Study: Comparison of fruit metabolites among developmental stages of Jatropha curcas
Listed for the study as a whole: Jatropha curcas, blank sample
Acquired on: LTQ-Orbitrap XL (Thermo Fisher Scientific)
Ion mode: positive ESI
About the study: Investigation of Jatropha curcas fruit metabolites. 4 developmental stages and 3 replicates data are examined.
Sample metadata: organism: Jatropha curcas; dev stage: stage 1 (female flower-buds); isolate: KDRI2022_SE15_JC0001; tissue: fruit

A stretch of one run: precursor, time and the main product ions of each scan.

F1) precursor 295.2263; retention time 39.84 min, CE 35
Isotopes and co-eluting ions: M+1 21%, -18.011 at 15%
abundant (over 25%): 277.226
less abundant (5 to 25%): 278.261,171.079,259.202
low abundance (up to 5%): 195.210,149.172,161.116,179.191,241.241,151.166,193.129,165.125,231.187

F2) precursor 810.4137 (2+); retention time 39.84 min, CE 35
abundant (over 25%): 736.548,680.509,679.810
less abundant (5 to 25%): 737.528,1164.461,788.100,801.745,1165.548,722.612,1065.451,665.872,1221.498,666.560,793.125
low abundance (up to 5%): 1222.560,1066.460,788.986,994.439

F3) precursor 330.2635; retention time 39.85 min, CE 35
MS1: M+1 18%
abundant (over 25%): 295.057,212.990,277.201
less abundant (5 to 25%): 195.087,312.345
low abundance (up to 5%): 313.330,311.206,251.109,252.896,286.311

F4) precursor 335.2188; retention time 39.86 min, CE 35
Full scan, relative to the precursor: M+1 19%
abundant (over 25%): 317.160,251.230,235.188,221.222
less abundant (5 to 25%): 299.302,293.202
low abundance (up to 5%): 268.870,159.161,261.224,187.134,289.211,163.145,259.136,131.030,135.062,233.098,291.156,318.221

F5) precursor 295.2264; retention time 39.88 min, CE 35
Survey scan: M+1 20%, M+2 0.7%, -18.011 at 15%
abundant (over 25%): 277.257
less abundant (5 to 25%): 278.248,171.081
low abundance (up to 5%): 259.244,195.160,149.091,179.152,161.098,241.247,165.123,151.168,249.014,193.156,134.975,231.243,163.164,175.173

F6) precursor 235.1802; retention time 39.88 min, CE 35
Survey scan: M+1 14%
abundant (over 25%): 86.052
less abundant (5 to 25%): 87.041
low abundance (up to 5%): 166.118

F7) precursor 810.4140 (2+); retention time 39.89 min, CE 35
abundant (over 25%): 736.672,802.213,680.552
less abundant (5 to 25%): 737.539,679.878,1165.513,1164.507,722.742,666.609,788.698,787.981,1222.557,1065.385,665.890,1221.495,1066.452
low abundance (up to 5%): 728.004,1166.622

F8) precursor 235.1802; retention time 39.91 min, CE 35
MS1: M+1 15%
abundant (over 25%): 86.056
less abundant (5 to 25%): 87.039,166.135

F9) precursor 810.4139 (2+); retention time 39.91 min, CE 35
abundant (over 25%): 737.082,736.354,680.517,679.759,801.762,1164.421
less abundant (5 to 25%): 722.627,787.832,666.082,1165.496,788.590,802.467,1221.492,1065.455,1222.493,1166.526,681.609,793.259

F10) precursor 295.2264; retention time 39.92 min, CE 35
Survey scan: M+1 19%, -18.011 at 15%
abundant (over 25%): 277.175
less abundant (5 to 25%): 259.233
low abundance (up to 5%): 171.161,149.184,195.229,241.210,161.159,179.223,151.046,193.241,133.119

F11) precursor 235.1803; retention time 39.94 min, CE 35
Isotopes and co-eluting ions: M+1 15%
abundant (over 25%): 86.024
less abundant (5 to 25%): 87.067
low abundance (up to 5%): 166.159

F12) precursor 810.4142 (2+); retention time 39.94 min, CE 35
abundant (over 25%): 737.150,736.340,680.054,801.757,1164.437
less abundant (5 to 25%): 788.013,681.100,1165.436,722.590,665.895,1221.476,802.598,666.578,1065.432,793.115,1222.528,1066.467,794.083

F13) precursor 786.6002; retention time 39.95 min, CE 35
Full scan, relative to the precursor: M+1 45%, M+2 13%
abundant (over 25%): 514.355,513.399,524.438,502.404
less abundant (5 to 25%): 506.500,603.611,671.984,768.367,744.251,727.520,647.064,503.694
low abundance (up to 5%): 742.484,642.503,403.103,726.531,630.303,700.455

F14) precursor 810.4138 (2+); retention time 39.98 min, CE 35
abundant (over 25%): 736.599,680.072,801.911
less abundant (5 to 25%): 737.550,1164.520,666.125,680.993,722.627,1165.472,788.517,787.824,1221.539,1065.387,793.271,1066.432
low abundance (up to 5%): 1222.538,1166.467,994.348

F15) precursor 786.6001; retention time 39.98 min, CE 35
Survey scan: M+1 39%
abundant (over 25%): 514.359,524.365,513.340,502.053,768.458,381.175,506.504
less abundant (5 to 25%): 735.332,403.283,742.363,650.365,427.435,586.419,744.265,688.324,520.121,543.184,504.148

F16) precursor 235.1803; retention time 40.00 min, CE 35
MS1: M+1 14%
abundant (over 25%): 86.031
less abundant (5 to 25%): 166.056,87.130

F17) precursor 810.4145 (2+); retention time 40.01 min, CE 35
abundant (over 25%): 736.399,737.141,680.067,801.787,1164.419
less abundant (5 to 25%): 788.122,722.666,666.072,1165.506,681.137,1065.370,1221.474,802.500,793.213,1066.466,1222.539,723.615,789.030

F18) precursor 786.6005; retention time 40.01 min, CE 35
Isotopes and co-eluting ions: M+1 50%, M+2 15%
abundant (over 25%): 514.472,513.246,502.470,506.458,768.260,603.577
less abundant (5 to 25%): 524.605,548.078,259.231,277.947,743.638,464.348,384.404,616.514,446.172,694.211,550.438,727.625

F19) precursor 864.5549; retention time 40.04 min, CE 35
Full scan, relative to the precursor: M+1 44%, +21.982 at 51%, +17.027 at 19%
abundant (over 25%): 846.384,847.365
less abundant (5 to 25%): 751.324,836.315
low abundance (up to 5%): 733.411,819.393,720.367,762.256,694.281,777.340,676.288,607.316,752.379,654.357,828.398,734.518,563.299,837.472

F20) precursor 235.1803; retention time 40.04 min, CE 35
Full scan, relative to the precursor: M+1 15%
abundant (over 25%): 86.057
less abundant (5 to 25%): 87.102,166.101

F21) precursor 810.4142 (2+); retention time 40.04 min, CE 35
abundant (over 25%): 737.100,802.119,680.481,736.479
less abundant (5 to 25%): 679.819,1165.443,1164.441,788.595,666.517,722.833,1222.665,1066.449,1221.560,1065.515,802.979,665.852,787.865,1166.502

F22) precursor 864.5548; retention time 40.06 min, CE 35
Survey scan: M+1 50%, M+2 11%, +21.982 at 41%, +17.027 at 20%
abundant (over 25%): 846.361,847.398
less abundant (5 to 25%): 751.314
low abundance (up to 5%): 836.340,733.398,819.433,720.314,752.350,837.447,777.339,828.436,694.349,676.365,734.434,607.327,762.169,636.357,563.310

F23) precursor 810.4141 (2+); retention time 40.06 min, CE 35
abundant (over 25%): 736.411,737.041,679.779,680.544,1164.448,788.086
less abundant (5 to 25%): 666.020,801.779,722.631,1165.462,1065.375,1221.509,793.116,737.972,1066.467,1222.510,1166.454,727.638

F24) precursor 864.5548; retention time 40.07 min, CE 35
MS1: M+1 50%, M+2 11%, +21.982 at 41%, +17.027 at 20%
abundant (over 25%): 846.451,847.418
less abundant (5 to 25%): 848.437,751.350,836.338
low abundance (up to 5%): 733.339,819.429,752.370,734.400,720.422,837.400,820.343,654.267,694.428,777.416,636.254,762.331,818.638

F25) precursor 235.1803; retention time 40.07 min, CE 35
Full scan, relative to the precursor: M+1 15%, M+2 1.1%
abundant (over 25%): 86.033,87.097,166.094
less abundant (5 to 25%): 151.095
low abundance (up to 5%): 221.167

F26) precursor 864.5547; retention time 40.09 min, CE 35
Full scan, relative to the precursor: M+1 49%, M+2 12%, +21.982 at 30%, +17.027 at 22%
abundant (over 25%): 846.394,847.407
less abundant (5 to 25%): 751.320
low abundance (up to 5%): 836.367,733.352,819.424,720.341,777.288,607.326,837.345,676.411,752.353,828.434,762.232,654.312,734.393,581.271,818.585

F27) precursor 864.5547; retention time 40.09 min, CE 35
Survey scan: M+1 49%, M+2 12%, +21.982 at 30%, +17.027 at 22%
abundant (over 25%): 846.382,847.422
less abundant (5 to 25%): 848.434,751.293,836.311
low abundance (up to 5%): 752.378,819.390,733.423,837.397,720.349,734.490,654.256,818.591,607.400,820.429,676.339,777.300,828.457

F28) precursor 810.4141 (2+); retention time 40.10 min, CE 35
abundant (over 25%): 736.613,680.637,679.852
less abundant (5 to 25%): 737.550,1164.520,801.892,788.098,666.124,1165.523,1065.434,723.071,1221.504,793.597,722.307,1166.544,1222.536
low abundance (up to 5%): 1066.499,994.408

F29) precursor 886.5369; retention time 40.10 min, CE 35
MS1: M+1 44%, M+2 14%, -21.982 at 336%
abundant (over 25%): 856.519,858.564,868.530,857.577,859.593
less abundant (5 to 25%): 869.564,840.600,828.527,745.429,841.528
low abundance (up to 5%): 801.393,829.537,842.534,839.970,838.625,773.441,772.568,771.469

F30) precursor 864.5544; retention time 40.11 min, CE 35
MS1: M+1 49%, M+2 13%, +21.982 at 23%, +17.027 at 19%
abundant (over 25%): 846.411,847.405
less abundant (5 to 25%): 751.297,836.281
low abundance (up to 5%): 733.349,819.385,720.404,828.484,607.299,762.320,777.349,676.328,818.454,752.446,694.287,734.366,837.478,563.421

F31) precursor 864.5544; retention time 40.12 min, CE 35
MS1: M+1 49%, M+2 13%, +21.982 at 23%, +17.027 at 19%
abundant (over 25%): 846.385,847.386
less abundant (5 to 25%): 848.535,751.327,836.381
low abundance (up to 5%): 819.358,733.338,752.348,837.428,720.363,762.291,828.359,607.287,777.413,820.266,654.367,694.417,734.419

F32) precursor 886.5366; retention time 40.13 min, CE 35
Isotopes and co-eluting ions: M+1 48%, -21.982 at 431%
abundant (over 25%): 856.521,858.553,868.491,857.623,859.553,869.520
less abundant (5 to 25%): 840.443,828.541,745.505,860.518,841.582,829.577
low abundance (up to 5%): 801.529,870.557,773.507,772.504,842.570,838.601

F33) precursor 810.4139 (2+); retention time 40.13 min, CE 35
abundant (over 25%): 736.391,737.001,679.836,801.789,680.511,1164.434
less abundant (5 to 25%): 1165.537,802.531,722.422,1065.419,666.452,1221.530,788.619,665.844,787.804,723.108,1222.550,793.567

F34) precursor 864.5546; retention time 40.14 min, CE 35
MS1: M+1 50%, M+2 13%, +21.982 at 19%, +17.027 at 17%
abundant (over 25%): 846.359,847.396
less abundant (5 to 25%): 751.343,836.413
low abundance (up to 5%): 733.358,819.432,777.344,720.324,752.409,607.223,676.335,694.269,818.514,762.329,734.519,654.323,563.266,636.237

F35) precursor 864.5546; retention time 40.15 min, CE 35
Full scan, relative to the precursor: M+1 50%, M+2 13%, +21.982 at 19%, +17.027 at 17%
abundant (over 25%): 846.440,847.429
less abundant (5 to 25%): 848.425,751.330,836.312
low abundance (up to 5%): 733.401,819.407,752.416,837.368,734.553,720.416,777.429,828.611,820.413,607.330,654.271,676.445

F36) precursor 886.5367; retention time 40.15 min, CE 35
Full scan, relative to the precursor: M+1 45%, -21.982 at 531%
abundant (over 25%): 856.552,858.566,868.477,857.555,859.540,869.523
less abundant (5 to 25%): 840.635,828.524,841.547,745.530,860.628,829.583,801.370,870.543
low abundance (up to 5%): 773.513,839.991,842.522,838.428

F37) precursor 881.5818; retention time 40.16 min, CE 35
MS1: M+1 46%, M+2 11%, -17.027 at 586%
abundant (over 25%): 688.861,826.650,597.290,532.492,781.570,560.669,863.503,717.803
less abundant (5 to 25%): 833.000,568.761

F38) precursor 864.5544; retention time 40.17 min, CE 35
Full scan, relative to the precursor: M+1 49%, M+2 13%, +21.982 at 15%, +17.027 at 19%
abundant (over 25%): 846.417,847.477
less abundant (5 to 25%): 751.318,836.378
low abundance (up to 5%): 733.310,819.401,777.322,752.372,607.320,720.462,676.283,636.252,734.372,694.382,581.255,837.485,818.625,828.427

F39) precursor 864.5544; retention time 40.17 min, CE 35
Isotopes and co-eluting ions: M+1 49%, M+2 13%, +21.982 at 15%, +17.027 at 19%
abundant (over 25%): 846.346,847.394
less abundant (5 to 25%): 848.422,751.343,836.295
low abundance (up to 5%): 733.374,752.338,819.421,837.394,777.439,654.271,720.323,762.302,820.379,818.522,676.329,721.381,734.392

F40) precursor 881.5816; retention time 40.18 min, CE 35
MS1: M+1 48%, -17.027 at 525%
abundant (over 25%): 864.326
low abundance (up to 5%): 846.577,861.374

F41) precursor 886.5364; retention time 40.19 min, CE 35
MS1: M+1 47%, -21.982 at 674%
abundant (over 25%): 856.569,858.552,868.529,857.719,859.610
less abundant (5 to 25%): 869.629,840.596,828.562,745.449,801.577
low abundance (up to 5%): 829.565,841.557,842.596,772.582,773.436,771.638,839.993,838.573

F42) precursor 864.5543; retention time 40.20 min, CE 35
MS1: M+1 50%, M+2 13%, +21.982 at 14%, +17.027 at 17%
abundant (over 25%): 846.417,847.415
less abundant (5 to 25%): 751.257,836.280
low abundance (up to 5%): 819.342,733.372,720.322,752.408,607.301,837.417,777.350,694.312,581.314,762.181,676.271,649.190,654.239,636.294

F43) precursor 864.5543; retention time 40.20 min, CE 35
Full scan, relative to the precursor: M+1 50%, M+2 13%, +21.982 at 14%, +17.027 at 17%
abundant (over 25%): 846.355,847.419
less abundant (5 to 25%): 848.438,751.325,836.317
low abundance (up to 5%): 819.136,733.356,752.331,837.455,820.341,720.323,734.443,607.355,676.309,694.324,777.370,581.239,654.203

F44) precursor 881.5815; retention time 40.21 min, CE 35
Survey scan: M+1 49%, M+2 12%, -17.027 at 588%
abundant (over 25%): 864.289
low abundance (up to 5%): 846.457

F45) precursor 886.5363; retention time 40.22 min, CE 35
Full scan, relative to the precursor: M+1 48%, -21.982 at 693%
abundant (over 25%): 856.534,858.577,868.493,857.669
less abundant (5 to 25%): 859.527,869.605,840.546,828.543,745.487
low abundance (up to 5%): 801.429,841.543,842.579,773.489,829.612,838.490,771.498,772.568,688.570

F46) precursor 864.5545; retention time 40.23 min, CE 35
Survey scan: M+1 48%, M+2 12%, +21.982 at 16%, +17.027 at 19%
abundant (over 25%): 846.369,847.407
less abundant (5 to 25%): 751.325,836.383
low abundance (up to 5%): 733.352,819.408,720.334,752.372,676.228,837.359,694.321,607.350,818.606,734.392,777.306,828.471,654.316,762.245

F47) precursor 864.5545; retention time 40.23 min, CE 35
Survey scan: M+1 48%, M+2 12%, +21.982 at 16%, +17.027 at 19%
abundant (over 25%): 846.459,847.418
less abundant (5 to 25%): 848.416,751.317,836.445
low abundance (up to 5%): 819.337,752.376,733.286,720.401,837.401,734.364,607.270,694.466,820.396,654.363,777.341,762.273,581.299

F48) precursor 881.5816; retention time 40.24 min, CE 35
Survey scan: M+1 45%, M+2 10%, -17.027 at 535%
abundant (over 25%): 864.282
low abundance (up to 5%): 846.603

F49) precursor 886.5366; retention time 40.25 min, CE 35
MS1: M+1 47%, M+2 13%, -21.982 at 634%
abundant (over 25%): 856.463,858.586,868.522,857.572
less abundant (5 to 25%): 859.553,869.555,840.498,828.534,745.449
low abundance (up to 5%): 773.525,801.465,772.704,841.530,829.555,842.528,838.512,771.488,746.450

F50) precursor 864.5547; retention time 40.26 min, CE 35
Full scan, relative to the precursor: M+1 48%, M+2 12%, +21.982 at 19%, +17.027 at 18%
abundant (over 25%): 846.413,847.405
less abundant (5 to 25%): 751.221,836.455
low abundance (up to 5%): 819.282,733.279,720.299,752.281,777.260,607.299,828.441,654.374,762.229,676.311,818.441,837.372,734.410,694.444

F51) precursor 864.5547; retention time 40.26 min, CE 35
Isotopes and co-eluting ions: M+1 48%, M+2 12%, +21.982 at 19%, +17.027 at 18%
abundant (over 25%): 846.400,847.425
less abundant (5 to 25%): 848.495,751.278,836.319
low abundance (up to 5%): 819.370,733.239,752.404,720.317,837.413,820.422,694.309,607.272,676.232,734.317,654.246,777.265,636.113

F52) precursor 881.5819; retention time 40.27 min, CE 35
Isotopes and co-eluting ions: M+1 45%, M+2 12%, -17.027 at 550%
abundant (over 25%): 864.296
low abundance (up to 5%): 846.466

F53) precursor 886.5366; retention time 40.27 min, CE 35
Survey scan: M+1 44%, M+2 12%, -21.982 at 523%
abundant (over 25%): 856.542,858.561,868.553,857.581,859.518,869.544
less abundant (5 to 25%): 840.546,828.554,745.436,841.536,860.528
low abundance (up to 5%): 829.474,801.472,870.559,842.541,839.803,746.509,838.529

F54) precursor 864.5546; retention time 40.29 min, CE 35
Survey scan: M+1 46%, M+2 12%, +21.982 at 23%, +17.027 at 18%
abundant (over 25%): 846.442,847.431
less abundant (5 to 25%): 751.306,836.340
low abundance (up to 5%): 733.349,819.429,720.429,762.159,752.398,828.451,676.340,581.213,777.392,734.436,818.566,607.311,837.367,694.494

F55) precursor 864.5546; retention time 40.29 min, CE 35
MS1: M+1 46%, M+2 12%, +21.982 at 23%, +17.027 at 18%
abundant (over 25%): 846.451,847.425
less abundant (5 to 25%): 848.416,751.361
low abundance (up to 5%): 836.271,819.394,733.338,752.319,837.276,720.423,820.324,734.493,777.365,654.335,607.289,676.335,828.481,636.322

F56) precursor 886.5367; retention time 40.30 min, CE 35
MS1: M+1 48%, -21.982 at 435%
abundant (over 25%): 858.569,856.518,868.510,857.581,859.540,869.567
less abundant (5 to 25%): 840.640,828.553,841.600,745.498,860.606,801.488
low abundance (up to 5%): 842.521,829.558,773.551,870.685,772.626,746.544

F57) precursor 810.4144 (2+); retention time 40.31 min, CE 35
abundant (over 25%): 737.007,736.292,679.806,801.806,680.451,1164.469,788.098
less abundant (5 to 25%): 1165.497,666.107,722.553,1221.564,802.542,1065.454,994.457,793.177,1066.492,1222.607,793.982

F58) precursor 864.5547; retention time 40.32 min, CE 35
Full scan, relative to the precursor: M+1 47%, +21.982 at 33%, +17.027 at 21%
abundant (over 25%): 846.429,847.414
less abundant (5 to 25%): 751.341,836.319
low abundance (up to 5%): 733.356,819.385,777.369,720.449,752.408,734.470,820.347,607.234,654.240,762.260,837.441,818.370,676.198,828.428

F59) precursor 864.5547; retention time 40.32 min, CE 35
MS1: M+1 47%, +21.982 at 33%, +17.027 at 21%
abundant (over 25%): 846.351,847.395
less abundant (5 to 25%): 848.388,751.329
low abundance (up to 5%): 836.288,733.455,819.308,752.291,720.328,820.398,837.383,607.282,777.428,734.423,762.323,694.357,676.283,638.165

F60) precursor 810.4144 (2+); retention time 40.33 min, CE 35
abundant (over 25%): 736.599,679.864,680.562
less abundant (5 to 25%): 737.565,1164.474,788.117,1165.530,801.785,666.568,722.993,1221.470,793.165,1065.494,665.837,722.384,727.768,1066.488,994.352

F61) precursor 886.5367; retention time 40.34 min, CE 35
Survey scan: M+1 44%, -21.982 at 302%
abundant (over 25%): 856.552,858.598,868.559,857.774,859.545
less abundant (5 to 25%): 869.529,840.458,828.514,745.439
low abundance (up to 5%): 801.479,841.549,842.627,838.564,773.400,829.545,771.556,755.451,772.485

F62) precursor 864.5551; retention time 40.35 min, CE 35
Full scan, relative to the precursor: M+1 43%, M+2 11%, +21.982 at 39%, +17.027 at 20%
abundant (over 25%): 846.390,847.412
less abundant (5 to 25%): 751.316,836.348
low abundance (up to 5%): 819.357,733.365,752.365,837.361,676.253,720.406,734.357,777.399,694.223,828.509,636.331,581.278,820.380,654.226

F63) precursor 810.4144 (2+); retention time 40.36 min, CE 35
abundant (over 25%): 736.378,737.034,679.808,680.519,1164.510,788.097
less abundant (5 to 25%): 666.089,801.742,722.592,1165.549,1221.511,1065.487,737.983,1222.448,789.021,793.306,1066.461,727.718

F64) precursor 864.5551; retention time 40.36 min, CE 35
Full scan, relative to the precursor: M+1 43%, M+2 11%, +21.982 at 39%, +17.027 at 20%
abundant (over 25%): 846.451,847.423
less abundant (5 to 25%): 848.488,751.371
low abundance (up to 5%): 836.459,819.358,733.300,837.429,752.343,720.338,820.358,694.422,654.292,607.251,734.383,777.361,563.294,762.322

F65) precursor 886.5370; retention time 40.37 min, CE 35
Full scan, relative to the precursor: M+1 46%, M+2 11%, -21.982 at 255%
abundant (over 25%): 856.573,858.603,868.502,857.782,859.559
less abundant (5 to 25%): 869.519,840.483,828.499,745.512
low abundance (up to 5%): 773.474,841.607,801.551,829.475,842.593,772.481,838.579,771.477,688.469

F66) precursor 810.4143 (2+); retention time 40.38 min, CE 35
abundant (over 25%): 736.590,679.813
less abundant (5 to 25%): 680.578,737.527,1164.490,801.993,1165.557,666.150,788.555,1065.458,723.068,787.817,1221.494,793.250,722.360
low abundance (up to 5%): 1066.428,1222.536,994.410

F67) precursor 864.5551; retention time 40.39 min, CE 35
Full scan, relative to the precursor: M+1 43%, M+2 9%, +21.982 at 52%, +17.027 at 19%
abundant (over 25%): 846.380,847.463
less abundant (5 to 25%): 751.303
low abundance (up to 5%): 836.363,733.386,819.409,720.326,607.265,828.363,752.436,837.404,762.354,676.321,777.418,654.342,581.289,694.352,734.425

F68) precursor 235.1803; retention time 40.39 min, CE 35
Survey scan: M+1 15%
abundant (over 25%): 86.028
less abundant (5 to 25%): 87.114
low abundance (up to 5%): 166.045,151.043

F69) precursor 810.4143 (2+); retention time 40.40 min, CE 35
abundant (over 25%): 737.062,736.455,680.507,801.842,679.868,802.510,1164.502,1165.491
less abundant (5 to 25%): 788.193,723.266,666.570,665.916,1065.507,1221.460,1222.506,722.421,1066.498,1166.543

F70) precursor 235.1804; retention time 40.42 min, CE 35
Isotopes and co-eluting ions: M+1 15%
abundant (over 25%): 86.064
less abundant (5 to 25%): 87.060
low abundance (up to 5%): 166.150

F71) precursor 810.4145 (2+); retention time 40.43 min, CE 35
abundant (over 25%): 736.677,680.136,802.161
less abundant (5 to 25%): 1164.495,737.482,722.704,1165.507,788.570,666.558,1065.395,1221.479,680.979,787.891,665.906,1222.577,1066.448,801.439
low abundance (up to 5%): 994.421

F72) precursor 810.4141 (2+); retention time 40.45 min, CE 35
abundant (over 25%): 736.310,737.076,680.064,1164.485
less abundant (5 to 25%): 788.058,801.787,666.123,722.696,1165.467,681.085,1221.557,1065.392,793.581,1066.460,1222.487,727.665,723.592,994.324

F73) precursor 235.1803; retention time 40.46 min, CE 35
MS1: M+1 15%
abundant (over 25%): 86.048
less abundant (5 to 25%): 87.068,166.153

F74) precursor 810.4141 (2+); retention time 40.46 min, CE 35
abundant (over 25%): 736.667,802.302,680.466,737.446
less abundant (5 to 25%): 679.784,1164.484,1165.478,722.741,666.174,788.551,801.548,1065.361,1222.497,1221.500,1066.426,1166.493
low abundance (up to 5%): 793.800,787.759
